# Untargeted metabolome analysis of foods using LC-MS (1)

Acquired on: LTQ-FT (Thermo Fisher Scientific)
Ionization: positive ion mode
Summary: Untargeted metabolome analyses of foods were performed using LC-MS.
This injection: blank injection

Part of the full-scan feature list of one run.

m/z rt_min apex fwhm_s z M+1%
613.754 102.64 9.4e3 8 - -
690.464 102.64 8.6e3 12 - -
678.255 102.64 8.4e3 15 1 32
552.375 102.64 6.6e3 7 - -
690.475 102.67 1.0e4 10 - -
789.108 102.67 7.0e3 13 - -
352.321 102.69 1.3e4 21 1 22
690.492 102.75 1.2e4 16 - -
613.772 102.75 1.1e4 6 - -
552.395 102.75 7.4e3 11 - -
552.407 102.85 6.8e3 16 - -
267.268 102.85 6.6e3 10 - -
377.229 102.88 2.2e4 13 1 13
690.475 102.91 7.9e3 8 - -
690.507 102.96 1.0e4 18 - -
613.785 102.96 1.0e4 15 - -
640.561 102.96 9.2e3 28 - -
610.185 102.99 7.8e3 59 - -
690.517 103.05 1.1e4 21 - -
789.160 103.07 7.4e3 13 - -
613.790 103.10 9.6e3 13 - -
552.417 103.10 7.0e3 13 - -
690.503 103.18 8.8e3 7 - -
613.782 103.18 8.0e3 7 - -
613.812 103.27 9.9e3 7 - -
267.268 103.27 7.2e3 23 - -
690.530 103.29 9.7e3 18 - -
789.175 103.29 7.6e3 25 - -
613.798 103.32 9.4e3 8 - -
552.420 103.32 6.8e3 8 - -
690.515 103.57 1.0e4 14 - -
613.794 103.66 8.8e3 19 - -
613.803 103.74 9.6e3 12 - -
613.809 103.97 9.3e3 15 - -
789.136 104.06 6.5e3 14 - -
690.498 104.09 8.9e3 13 - -
613.778 104.14 9.0e3 34 - -
690.506 104.22 8.4e3 20 - -
613.802 104.37 9.5e3 5 - -
613.776 104.45 9.4e3 22 - -
